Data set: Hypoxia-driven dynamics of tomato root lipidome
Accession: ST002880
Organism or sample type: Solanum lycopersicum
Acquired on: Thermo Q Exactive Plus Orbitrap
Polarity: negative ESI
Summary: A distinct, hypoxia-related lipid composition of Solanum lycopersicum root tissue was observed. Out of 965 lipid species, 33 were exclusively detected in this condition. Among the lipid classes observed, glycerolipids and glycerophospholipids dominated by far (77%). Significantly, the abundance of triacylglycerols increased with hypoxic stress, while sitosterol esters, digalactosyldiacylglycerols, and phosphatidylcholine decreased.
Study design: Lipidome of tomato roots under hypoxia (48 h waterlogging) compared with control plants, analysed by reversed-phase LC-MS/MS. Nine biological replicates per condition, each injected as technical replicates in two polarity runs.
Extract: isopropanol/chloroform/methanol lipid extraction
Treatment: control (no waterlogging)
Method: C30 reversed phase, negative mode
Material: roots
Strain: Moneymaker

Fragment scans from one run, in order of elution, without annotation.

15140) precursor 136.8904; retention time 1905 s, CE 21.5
m/z: 136.8905,93.0442,93.0329,71.0125,71.0083
rel_int: 100.0,6.2,9.4,3.7,5.1

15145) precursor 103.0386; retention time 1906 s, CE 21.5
m/z: 103.0385,87.0223,59.0487,57.0331
rel_int: 15.0,7.9,29.8,100.0

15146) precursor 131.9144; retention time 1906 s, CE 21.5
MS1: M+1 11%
m/z: 115.9194,103.8691,100.9321,99.9243,98.1298,70.9730
rel_int: 100.0,2.9,7.1,14.9,3.0,12.1

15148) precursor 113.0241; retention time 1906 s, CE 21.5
m/z: 68.9942,59.0488
rel_int: 100.0,1.6

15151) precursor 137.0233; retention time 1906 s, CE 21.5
m/z: 137.0231,93.0444,93.0329,72.0244,58.0485
rel_int: 95.4,77.0,100.0,13.2,14.3

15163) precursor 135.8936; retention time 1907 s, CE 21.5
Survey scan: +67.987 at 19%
m/z: 135.8935,97.2669,77.7174,69.5552,65.6799,60.5314,60.5095,59.9415,53.0054,51.1967
rel_int: 100.0,5.5,4.3,77.9,4.6,4.5,4.6,5.6,4.9,4.7

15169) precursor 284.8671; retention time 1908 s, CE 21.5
m/z: 284.8675,280.3064,252.8770,244.7757,243.1890,226.2656,198.2189,158.8894,112.9843
rel_int: 3.8,2.1,100.0,2.1,1.7,2.1,1.8,12.5,12.4

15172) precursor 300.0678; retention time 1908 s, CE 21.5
m/z: 263.8897,261.8940,255.9296,254.9217,243.9299,238.9636,231.9316,211.9384,187.9409,118.9229,112.9842,99.9252,74.9706,68.9942
rel_int: 9.5,5.0,23.4,3.9,10.7,2.0,5.8,10.8,7.6,2.7,100.0,2.2,2.3,4.9

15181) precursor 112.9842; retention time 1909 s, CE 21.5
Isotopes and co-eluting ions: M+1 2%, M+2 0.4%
m/z: 112.9841,68.9942,59.0487
rel_int: 10.2,100.0,2.3

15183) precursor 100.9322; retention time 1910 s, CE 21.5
m/z: 100.9446,100.9320,100.9244,99.9243
rel_int: 61.2,100.0,66.0,42.6

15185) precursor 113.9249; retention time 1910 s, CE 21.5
m/z: 113.9248,97.9299,69.9976,68.9942,59.0486,57.0329
rel_int: 37.1,3.9,88.9,100.0,5.8,3.7

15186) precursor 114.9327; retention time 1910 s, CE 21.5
m/z: 114.9327,99.9245,97.9300,68.9942,63.0900
rel_int: 100.0,24.5,5.3,55.4,2.8

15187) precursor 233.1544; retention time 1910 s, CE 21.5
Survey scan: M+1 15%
m/z: 233.1543,201.9398,200.9393,188.9422,159.8924,158.8928,157.8839,139.8939,138.9988,137.0031,112.9843,100.9239,68.9944
rel_int: 100.0,14.1,14.0,7.1,5.2,4.0,3.9,2.7,42.2,3.9,13.7,2.2,2.0

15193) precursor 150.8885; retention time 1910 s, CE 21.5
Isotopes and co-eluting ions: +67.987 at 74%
m/z: 150.8887,118.8984,93.0334,78.9843,73.9958,55.9560
rel_int: 25.8,100.0,9.2,5.7,6.2,5.7

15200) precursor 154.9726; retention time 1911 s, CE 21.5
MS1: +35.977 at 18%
m/z: 154.9724,112.9842,68.9943,60.9856,58.9900,55.9443
rel_int: 3.7,100.0,20.5,26.0,10.8,1.9

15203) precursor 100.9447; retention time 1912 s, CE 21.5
m/z: 100.9446,88.0124,83.0766,65.0802
rel_int: 100.0,2.6,2.2,2.3

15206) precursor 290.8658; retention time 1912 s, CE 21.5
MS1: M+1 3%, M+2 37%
m/z: 290.8656,258.8756,229.7486,164.8878,137.0763,112.9840,81.9817,51.9565
rel_int: 3.5,100.0,1.2,10.1,1.2,1.3,1.0,1.0

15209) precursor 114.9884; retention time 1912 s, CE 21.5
m/z: 114.9888,99.9243,97.9299,69.9975,68.9942,59.0121
rel_int: 12.7,77.8,17.9,6.5,100.0,5.8

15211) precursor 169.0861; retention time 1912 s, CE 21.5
m/z: 169.0861,134.8933,125.0960,55.8930,54.0762,52.9195
rel_int: 39.3,23.2,100.0,8.1,6.8,7.0

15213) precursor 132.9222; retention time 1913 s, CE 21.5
m/z: 132.9221,116.9192,115.9193,100.9321,100.9257,97.0260
rel_int: 19.7,3.8,100.0,6.5,1.1,1.1

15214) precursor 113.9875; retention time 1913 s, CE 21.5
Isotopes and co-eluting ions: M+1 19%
m/z: 113.9876,97.9297,96.8588,75.0600,69.9976,68.9942,59.0487,57.0330,57.0101
rel_int: 17.8,4.5,1.4,1.7,83.7,100.0,4.9,2.5,1.7

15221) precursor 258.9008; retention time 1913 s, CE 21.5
m/z: 226.8088,200.8582,164.8880,131.0083,99.9244
rel_int: 5.6,100.0,52.0,4.8,7.3

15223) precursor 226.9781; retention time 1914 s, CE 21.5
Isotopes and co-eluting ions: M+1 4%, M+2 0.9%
m/z: 112.9842,68.9942
rel_int: 100.0,8.1

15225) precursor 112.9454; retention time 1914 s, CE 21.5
m/z: 68.9942,59.0487
rel_int: 100.0,1.8

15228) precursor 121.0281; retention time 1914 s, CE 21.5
m/z: 121.0281,69.0192,69.0151
rel_int: 100.0,14.3,91.2

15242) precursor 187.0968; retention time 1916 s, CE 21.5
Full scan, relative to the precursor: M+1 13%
m/z: 187.0969,159.8931,158.8921,143.8976,142.8968,125.0958,115.9195,100.9321,99.9242,71.0279,57.0037
rel_int: 100.0,22.6,18.9,15.8,13.7,43.6,4.4,6.8,10.8,3.8,3.5

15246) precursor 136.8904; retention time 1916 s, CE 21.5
m/z: 136.8905,100.1337,93.0444,93.0330
rel_int: 100.0,1.7,6.9,13.9

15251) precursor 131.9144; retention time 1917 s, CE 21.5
m/z: 115.9194,100.9324,100.9257,99.9241,96.8768,75.0831
rel_int: 100.0,5.0,3.3,22.9,2.7,2.7

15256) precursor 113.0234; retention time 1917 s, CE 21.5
m/z: 68.9942,59.0488
rel_int: 100.0,2.0

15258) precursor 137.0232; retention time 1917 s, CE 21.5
m/z: 137.0230,93.0443,93.0330,67.0289
rel_int: 95.5,71.0,100.0,16.2
